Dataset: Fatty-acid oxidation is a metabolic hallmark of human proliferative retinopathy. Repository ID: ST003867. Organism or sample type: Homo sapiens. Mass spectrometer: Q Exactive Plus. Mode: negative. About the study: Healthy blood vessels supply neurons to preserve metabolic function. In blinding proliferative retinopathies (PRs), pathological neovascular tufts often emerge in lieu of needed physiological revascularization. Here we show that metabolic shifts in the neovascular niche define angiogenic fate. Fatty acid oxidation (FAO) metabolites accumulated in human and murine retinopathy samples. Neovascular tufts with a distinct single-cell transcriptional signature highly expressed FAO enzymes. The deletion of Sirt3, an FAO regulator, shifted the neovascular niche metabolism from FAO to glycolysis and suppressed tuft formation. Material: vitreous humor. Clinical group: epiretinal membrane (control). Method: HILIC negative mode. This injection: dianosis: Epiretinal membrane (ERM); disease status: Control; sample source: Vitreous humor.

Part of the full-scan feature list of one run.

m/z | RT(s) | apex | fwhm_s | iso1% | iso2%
382.202 | 270 | 1.4e5 | 6 | - | -
480.287 | 271 | 4.1e5 | 24 | - | -
199.171 | 271 | 1.6e5 | 4 | - | -
212.089 | 271 | 1.4e5 | 8 | - | -
141.012 | 271 | 1.1e6 | 7 | - | -
87.009 | 271 | 7.3e5 | 5 | - | -
169.012 | 271 | 2.2e5 | 4 | - | -
214.079 | 271 | 2.0e5 | 3 | - | -
472.300 | 271 | 1.6e5 | 2 | - | -
321.197 | 271 | 1.9e5 | 13 | - | -
492.334 | 271 | 1.7e5 | 2 | - | -
175.036 | 271 | 3.7e5 | 6 | - | -
510.296 | 271 | 1.9e5 | 2 | - | -
99.007 | 272 | 1.7e6 | 2 | - | -
270.102 | 272 | 1.6e5 | 7 | - | -
425.292 | 272 | 8.7e5 | 28 | 19 | -
235.112 | 272 | 3.1e5 | 29 | - | -
207.080 | 272 | 1.8e5 | 2 | - | -
601.343 | 272 | 1.7e5 | 2 | - | -
94.981 | 273 | 1.8e6 | 1 | - | -
155.046 | 273 | 3.0e5 | 4 | - | -
513.329 | 273 | 1.8e5 | 11 | - | -
392.233 | 273 | 1.8e5 | 1 | - | -
555.375 | 273 | 1.6e5 | 3 | - | -
156.013 | 273 | 1.1e6 | 28 | - | -
207.080 | 273 | 1.8e5 | 6 | - | -
167.045 | 273 | 1.4e5 | 2 | - | -
181.051 | 274 | 3.5e5 | 5 | - | -
76.970 | 274 | 6.0e5 | 17 | - | -
453.287 | 275 | 1.9e5 | 3 | - | -
195.058 | 275 | 1.5e5 | 4 | - | -
493.318 | 275 | 1.0e6 | 24 | - | -
90.986 | 275 | 1.7e5 | 5 | - | -
283.029 | 275 | 1.6e5 | 22 | - | -
515.301 | 275 | 1.6e5 | 4 | - | -
661.375 | 275 | 1.5e5 | 3 | - | -
450.294 | 275 | 2.8e5 | 20 | - | -
273.082 | 275 | 1.6e5 | 7 | - | -
601.343 | 275 | 1.7e5 | 2 | - | -
239.096 | 275 | 1.4e5 | 2 | - | -
141.011 | 276 | 1.1e6 | 6 | 4 | -
119.035 | 276 | 1.6e5 | 7 | - | -
85.027 | 276 | 1.8e5 | 5 | - | -
76.970 | 276 | 6.6e5 | 4 | - | -
159.030 | 276 | 4.5e5 | 4 | - | -
553.338 | 276 | 2.6e5 | 19 | - | -
382.249 | 276 | 1.7e5 | 6 | - | -
428.255 | 276 | 1.5e5 | 3 | - | -
195.051 | 276 | 1.8e6 | 14 | 8 | -
257.070 | 276 | 1.8e6 | 27 | 8 | -
420.265 | 276 | 3.2e5 | 15 | - | -
418.250 | 276 | 1.8e5 | 2 | - | -
673.377 | 276 | 1.6e5 | 1 | - | -
434.300 | 277 | 7.7e5 | 28 | - | -
299.006 | 277 | 5.1e5 | 34 | - | -
414.255 | 277 | 3.3e5 | 27 | - | -
179.038 | 277 | 1.5e5 | 3 | - | -
213.075 | 277 | 2.4e5 | 2 | - | -
212.065 | 277 | 3.5e5 | 6 | - | -
383.234 | 278 | 2.0e5 | 18 | - | -
123.012 | 278 | 2.2e5 | 17 | - | -
464.310 | 278 | 1.7e5 | 1 | - | -
208.073 | 278 | 1.6e6 | 31 | - | -
390.255 | 278 | 7.6e5 | 29 | - | -
225.080 | 278 | 6.1e5 | 29 | - | -
175.051 | 278 | 4.8e5 | 30 | - | -
459.313 | 278 | 3.7e5 | 18 | - | -
438.276 | 278 | 1.7e5 | 3 | - | -
365.242 | 278 | 1.6e5 | 5 | - | -
347.212 | 278 | 1.5e5 | 8 | - | -
71.014 | 278 | 1.4e5 | 1 | - | -
489.323 | 278 | 1.4e5 | 2 | - | -
116.027 | 279 | 2.2e5 | 22 | - | -
141.012 | 279 | 1.0e6 | 4 | - | -
253.075 | 279 | 6.9e5 | 31 | - | -
239.060 | 279 | 1.7e5 | 4 | - | -
449.292 | 279 | 1.2e6 | 27 | - | -
467.302 | 279 | 8.8e5 | 15 | - | -
408.284 | 279 | 7.5e5 | 29 | - | -
177.047 | 279 | 5.6e5 | 28 | - | -
476.339 | 279 | 4.7e5 | 28 | - | -
174.059 | 279 | 4.4e5 | 29 | - | -
538.346 | 279 | 3.0e5 | 16 | - | -
202.987 | 279 | 2.4e5 | 15 | - | -
119.017 | 280 | 1.5e6 | 24 | - | -
76.970 | 280 | 6.8e5 | 5 | - | -
157.124 | 280 | 4.6e5 | 45 | - | -
205.054 | 280 | 3.9e5 | 32 | - | -
212.086 | 280 | 3.8e5 | 33 | - | -
157.033 | 280 | 2.9e5 | 23 | - | -
494.321 | 280 | 2.7e5 | 15 | - | -
450.276 | 280 | 2.4e5 | 2 | - | -
233.046 | 280 | 2.0e5 | 9 | - | -
424.260 | 280 | 2.1e5 | 2 | - | -
289.073 | 280 | 1.5e5 | 5 | - | -
489.323 | 281 | 2.1e5 | 4 | - | -
218.007 | 281 | 1.9e5 | 22 | - | -
263.107 | 281 | 2.5e5 | 22 | - | -
309.083 | 281 | 1.8e5 | 7 | - | -
83.036 | 281 | 1.6e5 | 3 | - | -
208.069 | 281 | 1.0e6 | 31 | - | -
211.065 | 281 | 9.9e5 | 28 | - | -
194.053 | 281 | 6.8e5 | 30 | - | -
272.089 | 281 | 3.0e5 | 15 | - | -
476.291 | 281 | 2.3e5 | 11 | - | -
536.360 | 281 | 1.5e5 | 3 | - | -
331.000 | 281 | 1.5e5 | 7 | - | -
448.260 | 282 | 2.1e5 | 12 | - | -
496.281 | 282 | 1.7e5 | 6 | - | -
113.022 | 282 | 1.1e6 | 1 | - | -
519.334 | 282 | 2.7e5 | 7 | 17 | -
71.014 | 282 | 1.9e5 | 2 | - | -
142.998 | 283 | 1.9e5 | 2 | - | -
178.044 | 283 | 1.9e5 | 7 | - | -
391.258 | 283 | 1.8e5 | 6 | - | -
291.102 | 283 | 2.8e5 | 14 | - | -
299.063 | 283 | 2.6e5 | 17 | - | -
202.054 | 283 | 2.2e5 | 20 | - | -
141.012 | 283 | 1.1e6 | 10 | 4 | -
416.270 | 283 | 4.8e5 | 25 | 21 | -
286.105 | 283 | 4.1e5 | 22 | 27 | -
391.239 | 283 | 2.2e5 | 14 | - | -
207.059 | 283 | 2.0e5 | 8 | - | -
287.098 | 283 | 1.7e5 | 12 | - | -
195.058 | 284 | 1.7e5 | 11 | - | -
200.989 | 285 | 1.0e6 | 18 | - | -
220.065 | 285 | 3.9e5 | 18 | - | -
211.010 | 285 | 2.8e5 | 16 | - | -
207.060 | 285 | 1.6e5 | 3 | - | -
144.006 | 285 | 2.4e5 | 3 | - | -
207.080 | 285 | 1.5e5 | 2 | - | -
71.014 | 285 | 4.2e5 | 3 | - | -
365.110 | 285 | 2.1e5 | 2 | - | -
235.065 | 285 | 2.0e5 | 2 | - | -
194.979 | 285 | 1.5e5 | 1 | - | -
96.976 | 285 | 1.8e6 | 1 | - | -
156.013 | 285 | 1.3e6 | 28 | - | -
129.056 | 285 | 9.3e5 | 12 | - | -
129.019 | 285 | 6.9e5 | 2 | - | -
514.303 | 285 | 3.4e5 | 6 | - | -
301.096 | 285 | 3.0e5 | 3 | - | -
90.986 | 285 | 2.0e5 | 5 | - | -
383.120 | 285 | 1.7e5 | 6 | - | -
488.288 | 285 | 1.6e5 | 6 | - | -
108.996 | 286 | 1.5e6 | 13 | - | -
351.094 | 286 | 3.7e5 | 3 | - | -
274.060 | 286 | 1.8e5 | 4 | - | -
286.046 | 286 | 1.7e5 | 3 | - | -
141.029 | 286 | 1.6e5 | 4 | - | -
141.003 | 286 | 1.5e5 | 2 | - | -
174.041 | 286 | 4.5e5 | 4 | - | -
246.940 | 286 | 2.3e5 | 6 | - | -
103.004 | 286 | 2.1e5 | 4 | - | -
116.037 | 286 | 2.0e5 | 2 | - | -
101.024 | 286 | 6.1e5 | 11 | - | -
105.019 | 286 | 4.0e5 | 4 | - | -
227.076 | 286 | 2.2e5 | 5 | - | -
111.020 | 286 | 1.8e5 | 3 | - | -
328.985 | 286 | 1.7e5 | 3 | - | -
254.020 | 286 | 1.4e5 | 2 | - | -
232.925 | 286 | 7.1e5 | 4 | - | -
120.415 | 286 | 1.6e5 | 2 | - | -
249.977 | 286 | 1.5e5 | 7 | - | -
76.970 | 287 | 1.3e6 | 7 | - | -
191.020 | 287 | 6.6e5 | 3 | - | -
287.043 | 287 | 6.5e5 | 3 | - | -
190.965 | 287 | 5.6e5 | 2 | - | -
198.990 | 287 | 2.7e5 | 4 | - | -
249.038 | 287 | 2.2e5 | 4 | - | -
117.019 | 287 | 2.0e5 | 2 | - | -
163.025 | 287 | 1.6e5 | 4 | - | -
257.013 | 287 | 1.5e5 | 2 | - | -
156.997 | 287 | 1.2e6 | 3 | - | -
78.966 | 287 | 8.6e5 | 3 | - | -
175.953 | 287 | 6.5e5 | 3 | 9 | 54
232.979 | 287 | 4.7e5 | 5 | - | -
100.969 | 287 | 3.8e5 | 2 | - | -
204.971 | 287 | 2.6e5 | 3 | - | -
158.993 | 287 | 2.6e5 | 2 | - | -
85.029 | 287 | 2.2e5 | 3 | - | -
234.921 | 287 | 1.9e5 | 2 | - | -
113.022 | 287 | 1.6e6 | 10 | - | -
178.945 | 287 | 6.1e5 | 2 | - | -
246.981 | 287 | 5.0e5 | 3 | - | -
99.972 | 287 | 4.5e5 | 2 | - | -
97.976 | 287 | 3.9e5 | 3 | - | -
138.020 | 287 | 2.0e5 | 15 | - | -
95.980 | 287 | 1.9e5 | 7 | - | -
289.039 | 287 | 1.6e5 | 2 | - | -
188.970 | 288 | 1.8e6 | 4 | - | -
181.010 | 288 | 1.5e6 | 8 | - | -
110.992 | 288 | 5.7e5 | 3 | - | -
156.943 | 288 | 5.4e5 | 2 | - | -
286.974 | 288 | 1.6e5 | 2 | - | -
75.009 | 288 | 1.4e5 | 4 | - | -
255.016 | 288 | 7.6e5 | 3 | - | -
176.984 | 288 | 6.8e5 | 8 | - | -
71.014 | 288 | 6.4e5 | 3 | - | -
142.999 | 288 | 5.9e5 | 6 | - | -
85.029 | 288 | 3.3e5 | 2 | - | -
122.022 | 288 | 3.2e5 | 6 | - | -
132.996 | 288 | 2.4e5 | 17 | - | -
83.014 | 288 | 1.7e5 | 3 | - | -
189.969 | 288 | 2.1e5 | 4 | - | -
222.998 | 288 | 2.9e5 | 9 | - | -
155.947 | 288 | 2.5e5 | 7 | - | -
293.790 | 288 | 1.8e5 | 6 | - | -
141.024 | 289 | 6.1e5 | 8 | - | -
141.027 | 289 | 2.3e5 | 5 | - | -
129.019 | 289 | 1.0e6 | 4 | - | -
111.009 | 289 | 2.6e5 | 4 | - | -
141.027 | 289 | 1.9e5 | 12 | - | -
141.011 | 289 | 1.0e6 | 6 | - | -
212.065 | 289 | 3.8e5 | 11 | - | -
202.055 | 289 | 2.2e5 | 2 | - | -
301.096 | 289 | 2.2e5 | 4 | - | -
207.059 | 289 | 1.9e5 | 3 | - | -
178.043 | 289 | 1.7e5 | 3 | - | -
246.995 | 289 | 1.5e5 | 3 | - | -
369.104 | 289 | 1.5e5 | 3 | - | -
390.255 | 290 | 4.7e5 | 5 | - | -
365.223 | 290 | 3.3e5 | 6 | - | -
157.033 | 290 | 2.6e5 | 6 | - | -
408.284 | 290 | 2.2e5 | 6 | - | -
299.063 | 290 | 2.1e5 | 6 | - | -
334.144 | 290 | 1.9e5 | 3 | - | -
551.359 | 290 | 1.9e5 | 3 | - | -
235.064 | 290 | 1.9e5 | 3 | - | -
365.110 | 290 | 1.8e5 | 4 | - | -
286.046 | 290 | 1.5e5 | 2 | - | -
449.292 | 290 | 4.0e5 | 6 | - | -
175.050 | 290 | 3.9e5 | 10 | - | -
209.073 | 290 | 2.4e5 | 6 | - | -
309.083 | 290 | 1.9e5 | 4 | - | -
519.333 | 290 | 1.7e5 | 4 | - | -
599.381 | 290 | 2.0e5 | 7 | - | -
278.154 | 290 | 1.5e5 | 5 | - | -
239.060 | 290 | 1.4e5 | 3 | - | -
481.318 | 290 | 1.7e5 | 4 | - | -
450.276 | 290 | 1.7e5 | 3 | - | -
495.304 | 290 | 1.6e5 | 4 | - | -
391.239 | 290 | 1.5e5 | 4 | - | -
291.102 | 291 | 2.2e5 | 5 | - | -
383.120 | 291 | 1.8e5 | 3 | - | -
257.070 | 291 | 1.0e6 | 6 | - | -
493.318 | 291 | 5.5e5 | 6 | - | -
434.300 | 291 | 3.8e5 | 6 | - | -
267.036 | 291 | 3.2e5 | 6 | - | -
272.089 | 291 | 2.5e5 | 4 | 21 | -
213.075 | 291 | 2.4e5 | 5 | - | -
492.286 | 291 | 2.3e5 | 5 | - | -
175.053 | 291 | 2.1e5 | 5 | - | -
476.339 | 291 | 1.8e5 | 4 | - | -
199.171 | 291 | 1.6e5 | 2 | - | -
480.286 | 291 | 1.6e5 | 3 | - | -
581.371 | 291 | 1.6e5 | 6 | - | -
141.012 | 291 | 8.4e5 | 10 | - | -
192.070 | 291 | 4.4e5 | 6 | - | -
111.009 | 291 | 3.8e5 | 2 | - | -
175.060 | 291 | 2.5e5 | 3 | - | -
463.307 | 291 | 2.3e5 | 5 | - | -
263.107 | 291 | 1.8e5 | 3 | - | -
141.023 | 291 | 9.6e5 | 18 | - | -
497.313 | 291 | 3.6e5 | 4 | 22 | -
174.060 | 291 | 2.5e5 | 5 | - | -
306.027 | 291 | 2.2e5 | 3 | - | -
418.250 | 291 | 1.8e5 | 2 | - | -
469.030 | 291 | 1.6e5 | 4 | - | -
406.250 | 291 | 1.6e5 | 4 | - | -
211.010 | 292 | 3.1e5 | 5 | - | -
364.239 | 292 | 3.0e5 | 5 | - | -
475.307 | 292 | 1.9e5 | 2 | - | -
435.276 | 292 | 1.9e5 | 4 | - | -
469.289 | 292 | 1.8e5 | 4 | - | -
183.189 | 292 | 1.5e5 | 2 | - | -
461.291 | 292 | 1.5e5 | 2 | - | -
222.976 | 292 | 1.5e5 | 4 | - | -
85.029 | 292 | 4.3e5 | 3 | - | -
467.303 | 292 | 3.3e5 | 5 | - | -
459.312 | 292 | 2.6e5 | 6 | - | -
451.307 | 292 | 2.2e5 | 3 | - | -
414.255 | 292 | 1.8e5 | 5 | - | -
129.019 | 292 | 1.3e6 | 3 | 10 | -
525.344 | 292 | 4.2e5 | 5 | - | -
432.265 | 292 | 1.7e5 | 3 | - | -
212.067 | 293 | 3.2e5 | 6 | - | -
554.372 | 293 | 2.4e5 | 4 | - | -
494.320 | 293 | 1.6e5 | 5 | - | -
235.112 | 293 | 2.4e5 | 1 | - | -
523.328 | 293 | 2.0e5 | 3 | - | -
175.008 | 293 | 1.9e5 | 2 | - | -
118.015 | 293 | 1.5e5 | 11 | - | -
233.030 | 293 | 2.8e5 | 1 | - | -
306.149 | 293 | 1.5e5 | 4 | - | -
214.079 | 293 | 1.9e5 | 2 | - | -
301.096 | 293 | 1.8e5 | 2 | - | -
202.987 | 294 | 1.8e5 | 2 | - | -
214.082 | 294 | 3.3e5 | 2 | - | -
158.912 | 294 | 7.1e5 | 7 | - | -
191.039 | 294 | 2.2e5 | 2 | - | -
320.998 | 294 | 1.8e5 | 4 | - | -
102.020 | 295 | 1.1e6 | 11 | - | -
160.912 | 295 | 6.9e5 | 8 | - | -
83.014 | 295 | 3.5e5 | 5 | - | -
443.017 | 295 | 2.6e5 | 2 | - | -
212.086 | 295 | 2.9e5 | 2 | - | -
199.171 | 295 | 1.9e5 | 1 | - | -
169.018 | 295 | 3.5e5 | 7 | - | -
213.075 | 295 | 2.6e5 | 8 | - | -
99.009 | 296 | 1.6e6 | 7 | - | -
129.019 | 296 | 1.8e6 | 9 | - | -
142.999 | 296 | 1.1e6 | 7 | - | -
369.086 | 296 | 9.5e5 | 12 | - | -
111.009 | 296 | 7.8e5 | 10 | - | -
197.007 | 296 | 7.2e5 | 8 | - | -
73.029 | 296 | 4.8e5 | 8 | - | -
103.004 | 296 | 2.0e5 | 2 | - | -
157.015 | 296 | 1.9e5 | 2 | - | -
71.014 | 296 | 1.6e6 | 9 | - | -
361.013 | 296 | 1.0e6 | 8 | - | -
147.030 | 296 | 8.4e5 | 12 | - | -
101.024 | 296 | 7.8e5 | 9 | - | -
85.030 | 296 | 7.3e5 | 9 | - | -
279.010 | 296 | 4.9e5 | 5 | - | -
609.332 | 296 | 2.7e5 | 5 | - | -
130.088 | 296 | 2.4e5 | 1 | - | -
130.015 | 296 | 1.9e5 | 2 | - | -
351.057 | 297 | 7.3e5 | 5 | - | -
117.008 | 297 | 3.8e5 | 5 | - | -
376.988 | 297 | 2.2e5 | 2 | - | -
116.007 | 297 | 1.7e6 | 9 | - | -
373.039 | 297 | 1.3e6 | 5 | - | -
112.988 | 297 | 1.2e6 | 10 | - | -
141.024 | 297 | 6.7e5 | 1 | - | -
339.031 | 297 | 4.7e5 | 8 | - | -
395.021 | 297 | 3.7e5 | 5 | - | -
83.014 | 297 | 3.7e5 | 4 | - | -
212.085 | 297 | 2.9e5 | 3 | - | -
283.265 | 297 | 2.5e5 | 3 | - | -
477.025 | 297 | 2.5e5 | 1 | - | -
113.024 | 297 | 1.2e6 | 10 | - | -
72.993 | 297 | 2.6e5 | 6 | - | -
178.033 | 297 | 4.1e5 | 9 | - | -
131.035 | 297 | 2.3e5 | 3 | - | -
174.017 | 298 | 1.4e6 | 19 | - | -
205.036 | 298 | 6.5e5 | 10 | - | -
234.992 | 298 | 3.8e5 | 5 | - | -
253.002 | 298 | 6.0e5 | 8 | - | -
212.065 | 298 | 4.0e5 | 24 | - | -
383.102 | 298 | 3.7e5 | 10 | - | -
215.074 | 298 | 3.1e5 | 5 | - | -
243.012 | 298 | 2.6e5 | 3 | - | -
267.018 | 299 | 2.5e5 | 2 | - | -
370.089 | 299 | 1.7e5 | 4 | - | -
121.030 | 300 | 3.6e5 | 66 | - | -
691.388 | 300 | 1.7e5 | 2 | - | -
141.012 | 301 | 6.6e5 | 7 | - | -
250.109 | 301 | 2.1e5 | 2 | - | -
299.117 | 301 | 3.0e5 | 15 | - | -
283.265 | 301 | 2.9e5 | 24 | - | -
75.009 | 301 | 1.6e5 | 2 | - | -
175.004 | 301 | 1.5e5 | 5 | - | -
205.054 | 302 | 3.7e5 | 45 | - | -
508.318 | 302 | 1.5e5 | 2 | - | -
123.012 | 302 | 2.2e5 | 9 | - | -
451.307 | 302 | 1.5e5 | 2 | - | -
141.012 | 302 | 6.0e5 | 5 | - | -
299.006 | 302 | 3.7e5 | 9 | - | -
525.344 | 302 | 3.4e5 | 16 | - | -
103.040 | 303 | 1.8e5 | 1 | - | -
213.075 | 303 | 2.7e5 | 10 | - | -
257.047 | 304 | 3.5e5 | 12 | - | -
222.999 | 304 | 2.2e5 | 7 | - | -
287.098 | 304 | 1.5e5 | 4 | - | -
537.344 | 304 | 5.4e5 | 24 | - | -
497.313 | 304 | 2.7e5 | 5 | - | -
157.033 | 304 | 2.6e5 | 16 | - | -
267.091 | 304 | 2.6e5 | 20 | - | -
286.047 | 304 | 1.9e5 | 1 | - | -
286.105 | 304 | 4.2e5 | 17 | - | -
175.051 | 304 | 4.1e5 | 7 | - | -
175.049 | 304 | 3.7e5 | 4 | - | -
351.094 | 304 | 3.5e5 | 26 | - | -
476.339 | 304 | 2.4e5 | 2 | - | -
492.286 | 304 | 2.0e5 | 3 | - | -
211.065 | 304 | 9.0e5 | 54 | - | -
291.102 | 304 | 2.5e5 | 189 | - | -
209.073 | 304 | 2.4e5 | 17 | - | -
211.010 | 304 | 2.2e5 | 18 | - | -
85.030 | 305 | 2.7e5 | 3 | - | -
345.015 | 305 | 2.4e5 | 18 | - | -
95.980 | 305 | 2.4e5 | 3 | - | -
76.970 | 305 | 9.6e5 | 15 | - | -
494.302 | 305 | 5.7e5 | 82 | 34 | -
174.059 | 305 | 2.3e5 | 28 | - | -
450.276 | 305 | 1.7e5 | 1 | - | -
96.976 | 305 | 1.9e6 | 1 | - | -
119.017 | 305 | 1.4e6 | 14 | - | -
225.080 | 305 | 4.9e5 | 25 | - | -
192.070 | 305 | 4.4e5 | 24 | - | -
